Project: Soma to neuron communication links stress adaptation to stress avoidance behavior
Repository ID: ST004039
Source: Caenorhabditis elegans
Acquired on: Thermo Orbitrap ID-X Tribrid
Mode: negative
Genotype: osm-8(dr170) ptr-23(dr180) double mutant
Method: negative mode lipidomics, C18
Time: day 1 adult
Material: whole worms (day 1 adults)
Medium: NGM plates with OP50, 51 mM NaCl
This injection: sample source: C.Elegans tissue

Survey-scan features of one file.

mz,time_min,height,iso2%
846.4762,3.66,9.7e4,-
440.3824,3.66,9.6e4,-
456.3773,3.66,9.3e4,-
942.5333,3.66,9.1e4,-
509.3846,3.66,9.1e4,-
513.3795,3.66,8.7e4,-
908.5283,3.66,8.5e4,-
974.5593,3.66,8.5e4,-
481.3533,3.66,7.9e4,-
597.4371,3.66,7.4e4,-
553.4109,3.66,7.4e4,-
485.2390,3.66,6.8e4,-
564.3439,3.69,2.5e5,-
411.3112,3.69,1.3e5,-
830.4816,3.69,1.1e5,-
620.3567,3.69,1.0e5,-
934.5433,3.69,9.2e4,-
646.3723,3.69,8.8e4,-
618.3408,3.69,7.9e4,-
499.3639,3.69,7.2e4,-
311.2590,3.71,2.6e5,91
397.3320,3.71,2.0e5,-
604.3617,3.71,1.2e5,-
541.4107,3.71,8.0e4,-
639.4839,3.71,7.8e4,-
595.4578,3.71,7.4e4,-
485.3846,3.71,6.6e4,-
405.2220,3.74,3.3e5,-
744.4452,3.74,3.3e5,-
738.4557,3.74,2.8e5,-
720.4452,3.74,2.5e5,-
455.3740,3.74,2.3e5,-
795.2727,3.74,2.3e5,-
517.3381,3.74,2.3e5,-
739.0187,3.74,2.1e5,-
425.3270,3.74,2.0e5,-
437.3633,3.74,1.5e5,-
757.3267,3.74,1.4e5,-
433.1719,3.74,1.3e5,-
481.3897,3.74,1.3e5,-
539.4316,3.74,1.2e5,-
876.5039,3.74,1.1e5,-
539.3953,3.74,9.8e4,-
606.3410,3.74,9.3e4,-
497.3480,3.74,8.4e4,-
471.3688,3.74,8.3e4,-
946.5628,3.74,8.2e4,-
309.2434,3.74,7.5e4,-
936.5576,3.74,7.5e4,-
641.4632,3.74,7.4e4,-
521.2601,3.74,7.3e4,-
355.1394,3.74,7.3e4,-
527.3951,3.74,7.3e4,-
407.3165,3.74,6.1e4,-
843.4846,3.74,6.0e4,-
623.4529,3.74,5.9e4,-
555.3538,3.74,5.0e4,-
470.3932,3.74,4.9e4,-
323.2592,3.74,4.9e4,-
411.3477,3.76,4.0e5,-
681.2960,3.76,2.7e5,-
353.3058,3.76,1.9e5,-
439.3790,3.76,1.9e5,-
960.5440,3.76,1.6e5,-
353.2695,3.76,1.5e5,-
483.3689,3.76,1.5e5,-
481.4260,3.76,1.4e5,-
425.3633,3.76,1.3e5,-
553.4474,3.76,1.1e5,-
892.5331,3.76,1.1e5,-
891.5288,3.76,1.0e5,-
277.2264,3.76,9.5e4,-
949.5250,3.76,8.3e4,-
945.5526,3.76,8.0e4,-
583.4579,3.76,7.9e4,-
625.4683,3.76,7.4e4,-
537.4158,3.76,7.1e4,-
884.5280,3.76,5.8e4,-
774.4556,3.76,5.7e4,-
359.2200,3.79,3.7e5,-
358.2960,3.79,3.3e5,-
383.3164,3.79,1.7e5,-
423.2727,3.79,1.6e5,-
280.2282,3.79,1.4e5,-
756.4449,3.79,1.3e5,-
567.4266,3.79,1.0e5,-
555.4265,3.79,7.9e4,-
924.5228,3.79,7.7e4,-
597.4735,3.79,7.0e4,-
371.3164,3.79,6.3e4,-
951.5415,3.79,6.1e4,-
507.4052,3.79,5.5e4,-
332.1431,3.79,5.2e4,-
382.3404,3.81,1.9e5,-
590.3461,3.81,9.8e4,-
565.4472,3.81,8.3e4,-
569.4424,3.81,7.2e4,-
642.3774,3.84,1.6e5,-
414.3586,3.84,1.6e5,-
903.5428,3.84,7.8e4,-
840.4656,3.84,7.7e4,-
519.2446,3.84,6.5e4,-
315.2176,3.84,6.0e4,-
355.2487,3.84,5.8e4,-
379.3214,3.84,5.7e4,-
692.4139,3.86,3.8e5,-
369.2433,3.86,3.2e5,-
427.3062,3.86,2.5e5,-
341.1967,3.86,1.4e5,-
592.3620,3.86,1.1e5,-
746.4609,3.86,8.2e4,-
859.4802,3.86,6.1e4,-
812.4711,3.86,5.9e4,-
465.2338,3.86,5.4e4,-
575.3462,3.89,2.3e5,-
309.2045,3.89,1.2e5,-
527.3587,3.89,1.0e5,-
718.4295,3.89,9.3e4,-
788.4715,3.89,8.1e4,-
623.4890,3.89,7.4e4,-
896.5286,3.89,6.9e4,-
513.4158,3.89,6.5e4,-
915.5430,3.89,6.2e4,-
916.5566,3.89,6.2e4,-
954.5682,3.89,5.9e4,-
418.2162,3.89,5.2e4,-
441.1076,3.91,2.7e5,-
860.4911,3.91,1.6e5,-
888.5233,3.91,1.1e5,-
501.1287,3.91,6.7e4,-
852.5028,3.91,5.9e4,-
594.3414,3.91,5.8e4,-
439.3063,3.94,3.6e5,-
886.5441,3.94,1.1e5,-
634.3724,3.94,1.0e5,-
277.1808,3.94,6.8e4,-
545.2967,3.94,6.4e4,-
316.1481,3.94,5.7e4,-
581.4785,3.94,5.6e4,-
295.1186,3.94,4.9e4,-
734.4243,3.94,4.8e4,-
540.4348,3.94,4.4e4,-
313.0784,3.96,1.8e5,-
303.2445,3.96,1.7e5,-
327.2903,3.96,1.2e5,-
303.2239,3.96,1.2e5,-
555.4628,3.96,6.0e4,-
653.4993,3.96,4.9e4,-
842.4814,3.99,1.2e5,-
341.3058,3.99,1.0e5,-
736.4396,3.99,9.2e4,-
876.4848,3.99,7.9e4,-
772.4759,3.99,7.9e4,-
782.4608,3.99,6.3e4,-
297.0471,3.99,5.9e4,-
846.5120,3.99,5.7e4,-
431.3163,4.01,3.0e5,-
463.3275,4.01,2.8e5,-
384.3117,4.01,2.8e5,-
506.3250,4.01,2.1e5,-
630.3775,4.01,1.7e5,-
335.2203,4.01,1.4e5,-
890.5399,4.01,9.6e4,-
469.3168,4.01,7.1e4,-
515.2859,4.01,5.8e4,-
561.2915,4.01,4.9e4,-
613.4683,4.01,4.5e4,-
577.2866,4.01,4.5e4,-
450.2988,4.04,2.2e5,-
608.3932,4.04,1.8e5,-
680.4130,4.04,1.3e5,-
770.4605,4.04,8.7e4,-
913.5631,4.04,7.8e4,-
898.5439,4.04,7.2e4,-
367.2486,4.04,5.3e4,-
309.2798,4.04,5.1e4,-
435.1513,4.06,3.1e5,-
928.5545,4.06,2.3e5,-
910.5440,4.06,2.0e5,-
455.3164,4.06,1.3e5,-
902.5391,4.06,7.9e4,-
931.5734,4.06,7.8e4,-
936.5595,4.06,5.8e4,-
339.2537,4.06,5.2e4,-
679.4247,4.09,2.2e5,-
259.2429,4.09,2.1e5,-
666.3985,4.09,2.1e5,-
402.3222,4.09,1.9e5,-
359.1532,4.09,1.8e5,-
433.3166,4.09,1.6e5,-
784.4765,4.09,1.5e5,-
451.3790,4.09,1.4e5,-
541.3743,4.09,1.3e5,-
844.4971,4.09,1.2e5,-
291.0907,4.09,1.1e5,-
532.2130,4.09,7.7e4,-
288.9979,4.09,7.0e4,-
515.2495,4.09,6.6e4,-
553.4109,4.09,5.2e4,-
429.3219,4.12,2.7e5,-
313.2748,4.12,2.2e5,-
509.4209,4.12,1.7e5,-
912.5594,4.12,1.4e5,-
562.3126,4.12,1.2e5,-
511.4366,4.12,9.3e4,-
323.2591,4.12,8.9e4,-
872.5283,4.12,8.4e4,-
457.2957,4.12,7.4e4,-
593.4785,4.12,6.7e4,-
878.5186,4.12,6.3e4,-
341.1237,4.12,5.0e4,-
641.4632,4.12,4.7e4,-
525.4522,4.12,4.7e4,-
758.4607,4.14,1.4e5,-
559.3512,4.14,1.3e5,-
930.5692,4.14,1.2e5,-
426.2317,4.14,1.1e5,-
578.3461,4.14,1.0e5,-
752.4712,4.14,1.0e5,-
734.4607,4.14,9.0e4,-
800.4712,4.14,8.2e4,-
874.5442,4.14,6.6e4,-
569.3694,4.14,6.5e4,-
261.1705,4.14,5.2e4,-
900.5376,4.17,1.0e5,-
427.2336,4.17,7.0e4,-
656.3931,4.17,6.5e4,-
495.4416,4.17,5.9e4,-
569.1369,4.19,1.6e5,-
826.4868,4.19,1.4e5,-
465.3946,4.19,8.2e4,-
786.4917,4.19,7.8e4,-
587.1476,4.19,7.6e4,-
609.4733,4.19,6.9e4,-
918.5708,4.19,6.3e4,-
383.2073,4.19,5.9e4,-
445.2803,4.19,5.5e4,-
545.2602,4.19,5.2e4,-
519.3171,4.19,4.5e4,-
808.4762,4.22,9.7e4,-
323.2204,4.22,8.9e4,-
545.3695,4.22,8.2e4,-
535.4366,4.22,6.3e4,-
471.3322,4.22,5.0e4,-
589.3595,4.22,4.9e4,-
311.1134,4.22,4.8e4,-
904.5548,4.24,9.4e4,-
501.2337,4.24,7.0e4,-
760.4758,4.24,6.7e4,-
816.5024,4.24,6.2e4,-
289.0929,4.24,5.5e4,-
452.3824,4.24,5.4e4,-
916.5555,4.24,5.2e4,-
485.2390,4.24,5.0e4,-
455.2285,4.24,4.7e4,-
473.2025,4.24,4.6e4,-
293.0700,4.27,2.4e5,-
465.1983,4.27,2.3e5,-
609.5097,4.27,1.2e5,-
447.1870,4.27,8.1e4,-
435.2596,4.27,7.3e4,-
827.4903,4.27,6.1e4,-
327.1084,4.27,4.8e4,-
429.1764,4.27,4.7e4,-
398.2334,4.29,2.1e5,-
604.3619,4.29,1.5e5,-
395.3527,4.29,1.4e5,-
900.5613,4.29,5.4e4,-
270.2155,4.29,5.2e4,-
581.4787,4.29,4.6e4,-
892.5331,4.32,1.7e5,-
854.5181,4.32,1.1e5,-
479.4103,4.32,9.5e4,-
409.3684,4.32,9.2e4,-
620.3567,4.32,7.0e4,-
255.2405,4.32,6.9e4,-
355.3215,4.34,1.6e5,-
888.5596,4.34,1.1e5,-
650.4037,4.34,1.0e5,-
898.5445,4.34,8.7e4,-
706.4293,4.34,7.7e4,-
499.4005,4.34,6.5e4,-
523.4365,4.34,6.4e4,-
341.1235,4.34,4.9e4,-
421.3440,4.37,2.3e5,-
473.2833,4.37,2.2e5,-
606.3777,4.37,1.6e5,-
914.5393,4.37,1.2e5,-
802.4865,4.37,8.0e4,-
396.3481,4.37,6.1e4,-
334.1589,4.37,5.2e4,-
563.2351,4.39,1.3e5,-
695.3120,4.39,1.2e5,-
533.2601,4.39,7.7e4,-
573.2915,4.39,4.6e4,-
584.2203,4.42,2.0e5,-
667.2825,4.42,1.3e5,-
521.2245,4.42,1.3e5,-
932.5850,4.42,9.1e4,-
796.4759,4.42,9.1e4,-
255.2418,4.42,7.4e4,-
547.2758,4.42,7.0e4,-
872.5642,4.42,6.8e4,-
557.2016,4.42,6.7e4,-
896.5284,4.42,5.0e4,-
494.3249,4.45,2.4e5,-
459.2422,4.45,1.5e5,-
635.2174,4.45,1.3e5,-
828.5026,4.45,1.2e5,-
542.2909,4.45,1.2e5,-
498.4243,4.45,5.7e4,-
513.3430,4.45,4.5e4,-
432.3328,4.47,1.3e5,-
358.1949,4.47,5.3e4,-
427.2698,4.47,4.8e4,-
894.5489,4.50,4.0e5,-
493.2476,4.50,2.1e5,-
433.2264,4.50,1.5e5,-
644.3931,4.50,1.5e5,-
546.3173,4.50,1.4e5,-
814.4867,4.50,1.2e5,-
880.5334,4.50,9.7e4,-
954.5680,4.50,5.1e4,-
305.2577,4.52,1.5e5,-
595.4942,4.52,8.0e4,-
297.1707,4.52,7.7e4,-
943.5733,4.52,6.4e4,-
425.2906,4.52,6.2e4,-
799.4955,4.52,4.8e4,-
367.2276,4.55,2.4e5,-
465.1982,4.55,1.1e5,-
494.3249,4.57,3.8e5,-
918.5483,4.57,2.5e5,-
842.5179,4.57,9.1e4,-
914.5740,4.57,8.7e4,-
398.3273,4.57,8.5e4,-
461.2755,4.57,8.4e4,-
369.1551,4.57,7.6e4,-
327.2903,4.57,6.9e4,-
505.2287,4.57,6.3e4,-
587.3071,4.57,4.7e4,-
515.2860,4.60,7.1e4,-
604.3625,4.60,6.4e4,-
515.2496,4.60,5.9e4,-
563.2708,4.60,5.3e4,-
459.2961,4.60,5.2e4,-
476.2583,4.60,5.1e4,-
829.5058,4.60,4.9e4,-
403.2699,4.60,4.8e4,-
296.2676,4.60,4.7e4,-
449.2032,4.62,4.0e5,-
900.5374,4.62,1.3e5,-
929.5578,4.62,1.2e5,-
431.2387,4.62,1.1e5,-
403.3062,4.62,1.0e5,-
499.3638,4.62,8.5e4,-
295.2277,4.62,5.9e4,-
944.5839,4.62,5.8e4,-
437.3633,4.62,5.2e4,-
353.1603,4.62,4.9e4,-
876.5604,4.65,1.6e5,-
297.0470,4.65,1.0e5,-
525.2194,4.65,5.5e4,-
471.2961,4.65,4.9e4,-
577.2328,4.67,3.7e5,23
916.5323,4.67,2.0e5,-
473.2744,4.67,7.6e4,-
643.1557,4.67,6.8e4,-
314.0774,4.67,6.2e4,-
347.2072,4.67,5.7e4,-
854.5181,4.67,5.0e4,-
800.5074,4.67,4.6e4,-
359.2436,4.67,4.6e4,-
764.5132,4.70,3.3e5,-
943.3732,4.70,2.7e5,-
435.1512,4.70,2.1e5,-
860.5648,4.70,1.0e5,-
272.1220,4.70,6.0e4,-
349.1865,4.70,4.8e4,-
870.5490,4.72,1.6e5,-
454.3981,4.72,6.2e4,-
911.5476,4.72,6.2e4,-
591.3384,4.72,4.5e4,-
385.2356,4.75,8.1e4,-
471.3323,4.75,7.1e4,-
339.1446,4.75,6.6e4,-
844.5339,4.75,6.5e4,-
300.1531,4.75,4.9e4,-
637.1992,4.75,4.7e4,-
369.3371,4.77,1.4e5,-
742.4430,4.77,1.1e5,-
503.2138,4.80,2.9e5,-
857.5364,4.80,1.2e5,-
838.5235,4.80,7.3e4,-
859.5526,4.80,5.9e4,-
345.1552,4.83,3.5e5,-
812.5068,4.83,1.5e5,-
355.2122,4.83,1.2e5,-
309.1706,4.83,7.9e4,-
331.1398,4.85,3.5e5,-
